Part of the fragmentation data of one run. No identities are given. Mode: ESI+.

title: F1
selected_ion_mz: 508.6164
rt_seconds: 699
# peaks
158.9687:313,217.9958:291,226.9468:357,256.2642:428,256.3001:253,270.3226:253,
284.2940:247,311.9270:264,330.8532:291,371.1557:269,388.8583:264,413.2840:330,
438.9330:247,439.1471:665,439.1999:368,442.1407:247,465.3038:264,467.7999:286,
475.3229:346,505.3219:247,505.5138:379,506.5585:1000

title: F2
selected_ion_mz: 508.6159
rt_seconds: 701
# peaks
113.0689:458,136.1058:407,226.9530:780,227.9585:449,240.2671:398,262.7236:424,
301.1761:415,338.3407:415,352.3065:466,371.1598:916,376.0137:432,397.4362:398,
398.2578:415,424.3734:415,430.9203:534,434.0114:517,439.1581:492,480.0640:483,
487.3551:415,500.4047:415,505.5100:449,506.5375:1000

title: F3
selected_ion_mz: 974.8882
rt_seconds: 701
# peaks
99.0175:95,158.9640:100,167.0053:100,226.9506:1000,294.9391:274,362.9255:299,
368.8618:88,416.0684:89,429.8676:93,430.9109:237,454.4094:89,494.5630:398,
495.5678:159,498.9077:95,566.8891:296,634.8864:91,702.8665:436,766.9058:91,
770.8547:159,838.8494:150,839.8572:115,906.8218:168

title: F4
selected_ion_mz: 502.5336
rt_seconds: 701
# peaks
121.0968:596,137.1315:395,158.9614:587,185.8870:367,226.9503:908,227.9555:468,
231.1059:459,252.8782:385,282.6997:431,292.2202:358,294.9431:523,295.9499:413,
301.1657:358,301.2199:495,320.8586:1000,352.0190:367,362.9184:770,371.1552:385,
388.8548:495,437.2440:440,461.4567:422,500.5145:780

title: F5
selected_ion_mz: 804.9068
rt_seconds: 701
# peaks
100.1115:79,146.1161:190,158.9640:241,226.9506:1000,228.9541:91,264.9268:107,
294.9383:281,329.2439:97,334.7123:115,362.9239:269,363.9164:93,422.8293:83,
430.9128:571,494.5623:95,498.8976:125,566.8915:166,634.8740:328,657.1342:81,
702.7896:83,721.4863:103,740.8293:97,802.6984:132

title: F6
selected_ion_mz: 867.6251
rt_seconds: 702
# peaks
158.9656:210,183.0648:151,226.9508:1000,271.1527:155,294.9298:127,299.1521:136,
315.1451:134,343.1692:244,343.2221:130,359.2208:161,362.9233:263,387.2473:180,
388.2455:168,403.2420:178,430.9094:316,431.2730:161,498.9028:155,634.8679:191,
737.4462:136,738.4512:149,752.4758:380,753.4880:191

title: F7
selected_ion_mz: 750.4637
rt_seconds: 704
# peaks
158.9625:43,183.2163:36,191.1904:32,226.9535:152,253.1685:35,362.9273:84,
430.9147:69,447.0000:36,447.9049:55,693.3492:34,694.3708:44,695.3491:54,
709.3808:1000,710.3848:607,711.2451:35,711.3815:641,712.3813:260,713.3832:43,
746.8498:42,747.8515:78,748.5515:39,748.8658:32

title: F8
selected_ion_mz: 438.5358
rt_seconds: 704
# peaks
158.9631:606,215.2112:833,270.3188:561,300.9657:621,301.1804:530,371.1638:1000,
394.3977:561,395.4073:454,399.2117:621,436.2236:561,436.4028:636

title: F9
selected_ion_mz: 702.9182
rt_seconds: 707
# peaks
158.9634:287,226.9512:1000,227.9527:108,294.9320:178,336.4169:61,343.1844:59,
346.1640:78,361.1900:60,362.9246:494,364.9360:65,430.9124:879,431.9190:124,
432.9211:83,441.2863:73,496.9368:83,498.8999:333,509.1250:59,566.8827:220,
583.9017:58,634.8644:77,699.0168:113,699.4882:241

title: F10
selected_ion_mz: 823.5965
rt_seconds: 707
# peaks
211.0998:500,212.0969:473,226.9515:431,228.1535:561,293.1995:343,299.1405:493,
299.1923:651,329.9156:370,366.8468:459,374.2124:445,387.2578:733,403.2410:781,
419.2239:349,537.5783:493,634.8820:418,683.8984:397,691.0620:363,708.4523:1000,
709.4611:582,770.8516:445,793.4753:356,821.5968:561

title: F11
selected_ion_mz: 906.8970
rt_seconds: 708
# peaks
73.9720:106,158.9611:172,226.9515:1000,227.9501:189,268.9621:104,294.9393:103,
362.9249:344,430.9122:306,498.9042:189,522.5939:134,566.8861:137,634.8843:337,
702.8596:143,704.8788:103,770.8524:284,826.5228:161,885.5397:163,886.5591:209,
887.5483:103,888.5458:123,903.5661:297,904.5659:302

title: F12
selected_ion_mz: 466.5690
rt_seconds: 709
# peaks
76.9136:478,78.9743:457,128.9476:435,158.9627:435,225.1099:424,226.9533:1000,
240.2739:424,242.2850:391,254.2740:533,262.2782:598,294.9472:576,333.2462:533,
337.1662:511,362.9318:598,463.2925:565,463.3729:467,463.7756:424,464.2715:554,
464.3092:576,464.5040:500

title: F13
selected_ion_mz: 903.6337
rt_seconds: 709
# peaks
118.0266:83,158.9647:154,226.9512:1000,259.0847:84,290.9081:83,362.9243:462,
363.9252:102,430.9148:192,442.9190:81,498.9021:281,566.8904:206,591.2691:95,
608.9362:78,634.8770:189,702.8643:298,770.8575:263,809.5360:90,826.5286:86,
838.8320:89,885.5566:168,886.5477:108,900.5977:94

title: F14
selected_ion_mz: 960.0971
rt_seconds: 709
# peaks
151.0260:121,226.9521:390,227.9597:121,310.9997:105,362.9231:145,398.8331:105,
430.9133:215,437.0047:103,441.2872:101,480.5149:1000,481.5213:803,482.5219:151,
601.3072:116,615.2695:103,634.8653:147,692.8492:105,713.2896:132,729.8525:110,
838.8717:116,894.5289:105,956.5537:154,957.5604:167

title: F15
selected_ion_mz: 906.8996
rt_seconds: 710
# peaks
158.9626:140,226.9522:1000,227.9577:128,271.8964:91,343.1545:126,362.9223:423,
381.2699:91,430.9147:455,498.9002:258,531.2324:96,566.8867:248,591.2740:224,
634.8774:250,702.8600:271,770.8492:292,826.5371:103,838.8328:145,885.5490:221,
886.5577:164,887.5481:96,903.5657:602,904.5632:403

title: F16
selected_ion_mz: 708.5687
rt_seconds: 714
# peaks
163.0753:65,227.0582:127,327.2281:79,371.3453:84,383.3132:103,439.4132:375,
440.4249:66,441.4251:114,495.5034:963,496.5079:408,497.5047:81,551.5927:622,
552.5991:193,553.6038:111,607.6804:400,608.6874:86,663.0751:79,663.7746:1000,
664.7761:264,665.7829:116,705.7734:74,706.8196:84

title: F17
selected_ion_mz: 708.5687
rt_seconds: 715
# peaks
227.0588:55,363.1045:41,431.1313:33,439.4154:212,440.4218:119,495.5048:634,
496.5078:224,497.5098:65,551.5959:430,552.5955:109,553.6061:76,607.6832:154,
608.6897:100,663.7757:1000,664.5883:32,664.7798:585,665.7828:133,666.7711:44,
705.8130:33,706.8226:32

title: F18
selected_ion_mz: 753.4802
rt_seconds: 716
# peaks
161.0461:50,227.0624:171,243.0374:40,363.1069:63,549.1602:42,661.9791:40,
685.7652:1000,686.7679:218,687.7775:138,688.7754:54,693.6818:51,694.6927:74,
703.2398:46,704.8327:48,709.7263:418,710.7219:204,711.7245:504,712.7285:255,
724.2892:52,745.2382:44,749.8093:41,750.8526:56

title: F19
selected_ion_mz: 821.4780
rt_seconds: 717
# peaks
159.0410:121,161.1849:96,199.2386:80,217.2226:68,227.0596:166,228.2572:92,
363.1154:64,364.1031:67,420.0121:64,431.1211:127,488.5594:78,489.0676:70,
567.1576:65,685.7639:1000,685.8574:89,686.7697:446,687.7823:95,688.7943:81,
703.7850:67,749.8851:78,755.2250:65,786.4527:77

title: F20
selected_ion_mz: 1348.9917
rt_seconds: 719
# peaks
159.0454:96,227.0584:206,363.0932:99,371.4144:46,499.1580:101,594.3782:55,
635.1821:49,665.7887:48,685.7615:1000,686.7669:508,687.7712:140,703.1949:111,
726.8082:46,727.7971:52,771.3915:60,858.4635:49,915.7397:56,937.5389:46,
972.2198:46,1048.2151:50,1169.3759:57,1212.2743:49

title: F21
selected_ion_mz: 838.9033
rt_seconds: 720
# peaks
159.0385:194,167.8455:50,174.2106:88,175.2046:86,178.2016:57,227.0618:1000,
227.1015:65,228.0648:121,229.0663:58,284.8008:54,289.2823:50,363.1010:150,
431.1197:135,475.1618:56,499.1404:88,567.1616:258,570.2462:63,635.1813:126,
701.7775:57,703.2059:269,704.2156:71,771.2195:196

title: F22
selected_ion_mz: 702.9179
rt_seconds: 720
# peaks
159.0394:545,227.0604:1000,227.0955:80,266.0837:69,345.2752:68,345.3249:73,
363.0999:269,383.3247:83,431.1227:932,432.1237:83,439.4103:100,495.5035:136,
499.1366:251,551.5919:133,567.1624:175,663.7781:227,669.7920:68,671.8076:72,
685.7618:74,699.3254:118,699.8251:101,700.7883:70

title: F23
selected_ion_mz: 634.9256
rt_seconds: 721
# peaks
60.9046:75,91.0183:76,108.0233:85,159.0400:498,225.9455:86,227.0605:947,
227.1041:85,248.8909:98,250.2367:85,295.0798:154,311.0803:71,353.0636:71,
363.1035:790,367.0902:93,389.3568:76,431.1220:1000,432.1229:130,433.1287:122,
482.7594:120,499.1458:237,603.1522:78,632.8477:73

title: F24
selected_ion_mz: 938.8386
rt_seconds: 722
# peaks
157.8047:117,159.0410:210,227.0614:1000,229.0587:113,244.0663:109,273.2682:107,
277.2721:159,277.3095:128,293.1037:153,295.0718:122,363.1010:243,431.1197:417,
499.1385:128,521.5283:113,567.1681:151,635.1846:168,639.5699:120,699.6293:145,
771.2142:191,860.9570:126,935.0344:115,937.0106:111

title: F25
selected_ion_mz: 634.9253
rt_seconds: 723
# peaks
159.0402:316,227.0600:1000,228.0661:41,263.3278:39,277.3197:39,295.0816:109,
357.3205:41,358.3182:43,363.0167:45,363.1020:601,417.6707:39,418.2648:39,
431.1212:287,431.1896:39,432.1209:67,433.1302:40,499.1402:58,501.1845:47,
567.1512:44,569.6045:40,598.6866:40,632.8699:45

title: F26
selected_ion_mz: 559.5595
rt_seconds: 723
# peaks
199.2053:577,217.0264:1000,223.2337:662,227.0572:620,228.0652:620,317.1364:493,
353.0659:662,353.3997:563,363.1077:507,368.2230:620,421.0852:479,423.0674:521,
516.7825:591,517.7579:493,521.6046:647,536.8793:577,548.5360:493,556.8287:577,
557.6793:803

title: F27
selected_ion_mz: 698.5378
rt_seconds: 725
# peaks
105.9602:74,109.1492:51,159.0398:182,227.0611:1000,228.0654:54,266.0801:61,
295.0804:134,363.1006:203,431.1224:353,431.1975:72,443.1744:61,499.1425:171,
500.1731:65,511.8271:56,567.1599:291,577.1628:56,614.7570:54,635.7784:50,
669.7911:94,670.2909:51,677.1050:64,695.2432:68

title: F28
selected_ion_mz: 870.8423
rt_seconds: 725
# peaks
159.0417:328,175.0220:178,195.9236:93,227.0599:1000,295.0837:98,302.3201:93,
341.3766:93,345.3302:95,353.0676:125,363.1013:234,389.0416:170,431.1224:583,
499.1432:158,500.1686:100,502.5574:108,503.5574:102,525.4751:112,567.1649:174,
568.1503:106,703.1965:100,728.1674:95,772.1722:112

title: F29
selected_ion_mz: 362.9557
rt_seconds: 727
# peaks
91.0227:70,97.9209:34,124.0237:31,129.8492:32,143.8164:33,159.0404:1000,
160.0424:59,161.0465:34,161.1516:31,227.0613:939,228.0668:93,229.0658:34,
263.2521:31,296.2346:37,361.0946:33,361.3151:61,361.3741:41,361.4059:93

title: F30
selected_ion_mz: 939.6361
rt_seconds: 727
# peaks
159.0446:155,219.0179:94,227.0607:1000,363.1044:375,405.1123:96,431.1232:178,
499.1364:159,567.1578:340,567.5227:101,635.0381:130,635.1824:323,685.0701:107,
693.1163:105,699.6247:96,704.1904:122,717.7872:122,771.2277:258,787.2132:107,
909.0160:140,909.9578:172,936.0362:119,937.0270:109

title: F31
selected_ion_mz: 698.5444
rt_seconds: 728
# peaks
157.0694:67,217.0371:65,226.7913:63,227.0611:1000,228.0673:63,285.2595:72,
294.1316:63,295.0751:72,355.1510:56,363.1031:255,425.0717:55,429.1357:55,
431.1220:481,491.1086:70,499.1507:109,506.8836:67,567.1605:544,568.1694:76,
569.6394:56,629.6727:66,654.5310:57,657.5132:69

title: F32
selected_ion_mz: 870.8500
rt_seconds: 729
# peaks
159.0000:270,226.7773:84,227.0048:1000,251.0174:103,295.0063:91,313.3445:84,
324.2405:95,363.0119:122,405.0058:84,431.0115:378,434.9902:89,499.0208:342,
567.0173:367,616.6314:80,622.9831:80,625.0064:82,657.2845:80,706.6540:95,
832.4825:80,867.7774:209,867.9601:91,868.7844:182

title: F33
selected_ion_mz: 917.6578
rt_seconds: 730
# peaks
159.0021:201,185.1897:118,227.0057:1000,244.0011:151,301.2558:155,363.0138:118,
431.0143:217,476.3639:147,499.0222:118,503.3644:232,531.3587:232,536.3673:186,
567.0295:138,591.4027:311,592.4091:260,677.4527:171,678.4640:190,788.0084:138,
825.7265:179,847.5386:120,885.7631:320,907.0433:182

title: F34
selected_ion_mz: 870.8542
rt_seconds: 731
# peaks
158.9720:103,159.0000:175,201.0189:105,227.0052:1000,263.1423:98,295.0228:177,
352.9893:94,359.1027:100,363.0133:120,364.0373:103,385.3263:105,407.9755:94,
420.9155:94,431.0156:440,499.0145:233,536.7078:98,567.0280:421,631.0569:130,
635.0283:107,703.0277:96,866.8126:98,867.7598:128

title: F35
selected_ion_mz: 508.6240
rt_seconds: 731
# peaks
45.0386:635,103.9788:487,107.9882:473,154.0975:621,171.0081:770,200.2445:676,
227.0079:1000,246.7458:689,289.9795:541,303.2152:541,371.2528:459,435.4409:865,
440.2505:432,453.9008:513,465.4937:473,494.1929:500,495.3926:513,504.5236:500,
505.4448:770,505.5030:865,506.6760:608

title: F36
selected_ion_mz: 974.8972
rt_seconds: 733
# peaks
158.9609:136,226.9501:1000,227.9571:73,260.0438:75,310.9222:83,362.9262:240,
364.9367:71,430.9097:328,467.5316:112,498.8989:196,566.8856:208,634.8813:205,
702.8597:668,703.8849:138,736.8610:100,770.8460:238,772.8600:101,804.8540:69,
838.8371:277,873.3226:103,906.8315:76,972.5422:83

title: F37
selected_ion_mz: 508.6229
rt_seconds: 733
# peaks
226.9491:1000,240.2638:396,242.9240:386,256.2579:456,256.2934:386,270.3055:446,
284.2944:416,308.9365:515,320.8640:426,371.1598:376,371.1975:367,373.1476:465,
381.1196:396,396.7216:367,413.2592:386,426.1490:376,437.2456:495,486.0014:367,
503.2470:406,505.5530:465,505.8215:426,506.5604:1000

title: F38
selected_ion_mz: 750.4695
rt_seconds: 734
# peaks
191.1052:69,226.9496:144,294.9329:75,362.9246:113,430.9185:77,498.8957:54,
653.3073:66,654.3143:64,683.4675:74,685.4259:180,686.7309:53,693.3443:98,
694.3447:52,709.3756:1000,710.1689:52,710.3790:498,711.3755:636,712.3781:326,
745.5443:65,746.8463:76,747.8412:78,748.5573:78

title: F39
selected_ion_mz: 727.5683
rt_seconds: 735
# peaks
226.9516:90,298.9110:33,320.8596:32,450.3531:30,685.4326:1000,685.5637:30,
685.6975:33,685.8952:40,686.4350:693,687.4351:169,688.4378:35

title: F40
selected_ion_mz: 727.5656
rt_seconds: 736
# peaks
685.4342:1000,686.4383:567,687.4395:120

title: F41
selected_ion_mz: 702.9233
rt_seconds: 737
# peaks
158.9635:430,225.1568:44,226.9520:910,228.9557:44,230.1436:46,294.9378:97,
345.1654:60,362.9286:267,363.9247:97,430.9153:1000,431.9128:107,432.9200:74,
495.3535:45,498.8997:497,499.9084:85,566.8889:165,567.8970:71,568.8974:59,
634.8806:90,699.4949:64,700.4750:64,701.4131:99

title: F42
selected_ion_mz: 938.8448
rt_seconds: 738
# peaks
158.9677:136,226.9514:1000,282.2031:90,294.9391:105,331.2209:87,335.1400:72,
357.1503:75,362.9258:239,422.8759:90,430.9144:210,469.1070:93,498.8903:115,
509.2586:75,566.8917:195,584.8915:72,634.8769:223,648.8066:84,702.8482:82,
702.8758:105,770.8425:89,860.5266:100,935.6813:100

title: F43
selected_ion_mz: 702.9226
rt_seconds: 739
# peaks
90.9973:70,159.0017:566,227.0050:812,228.0083:61,295.0063:110,296.2966:62,
337.0630:69,363.0140:426,363.2682:74,364.0197:103,377.3609:62,401.3435:65,
431.0167:1000,432.0143:96,433.0226:154,434.0466:62,467.6516:69,499.0212:433,
567.0270:193,568.0256:76,635.0343:127,700.7449:68

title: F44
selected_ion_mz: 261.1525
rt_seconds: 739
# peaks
179.0271:667,191.0314:698,206.1792:651,227.1622:635,233.0945:572,234.2139:619,
245.1820:858,247.1711:588,259.0889:1000

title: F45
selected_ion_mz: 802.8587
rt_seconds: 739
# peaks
134.1088:86,146.1553:101,159.0014:236,169.8027:82,227.0062:1000,228.0119:82,
261.1713:84,295.0041:118,363.0143:193,388.9497:92,431.0167:562,482.3899:88,
499.0207:229,500.0188:92,516.9681:79,522.7262:96,528.9143:86,565.0793:90,
584.0021:79,628.5322:79,651.0933:84,799.7527:92

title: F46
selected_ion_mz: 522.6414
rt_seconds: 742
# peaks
226.9490:336,270.3160:1000,271.3189:297,320.8623:279,520.5801:476

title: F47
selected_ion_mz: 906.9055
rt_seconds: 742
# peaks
90.0898:108,146.1815:71,226.9527:1000,294.9364:125,295.1173:78,336.3546:74,
362.9239:357,363.9261:100,430.9091:251,497.9483:81,498.9035:87,556.7543:74,
566.8916:444,608.2298:84,634.8761:372,635.8740:74,636.8832:81,702.8637:278,
770.8488:296,838.8330:117,903.5613:123,904.5524:94

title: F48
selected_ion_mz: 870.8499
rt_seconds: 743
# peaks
158.9654:373,159.9724:103,226.9527:1000,233.1786:110,242.9383:114,257.9770:124,
281.1681:108,301.2142:119,354.9012:151,362.9255:355,430.9147:247,431.9100:101,
490.8647:110,556.8153:133,566.8898:325,634.8808:172,634.9839:105,665.1282:98,
668.8540:135,702.8656:238,770.1680:117,832.2956:167

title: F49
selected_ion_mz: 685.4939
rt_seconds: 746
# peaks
105.0709:298,133.0008:292,146.1182:329,226.9489:1000,227.9487:280,266.9550:249,
311.2974:242,354.8945:317,362.9319:379,366.9078:335,405.1519:317,421.2335:304,
443.9028:249,498.9005:286,522.7794:261,549.0205:286,550.5789:261,566.8925:242,
570.5825:273,615.0067:311,649.3961:249,683.4260:416

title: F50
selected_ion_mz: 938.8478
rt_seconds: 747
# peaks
120.9891:86,158.9621:100,226.9515:1000,228.9562:107,294.9368:159,311.2924:100,
322.8624:82,362.9239:317,430.9155:251,488.8788:98,498.9066:141,522.6012:87,
567.8859:82,583.8729:89,634.8849:102,699.3078:82,714.7434:93,770.8577:107,
772.8825:139,889.3924:98,906.8231:94,935.5928:137

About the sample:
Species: Cyanobacteria
MS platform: maXis
Preparation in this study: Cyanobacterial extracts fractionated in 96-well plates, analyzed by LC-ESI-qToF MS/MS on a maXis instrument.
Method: LC-ESI-qToF MS/MS, maXis
Dataset: Cyanobacteria
MassIVE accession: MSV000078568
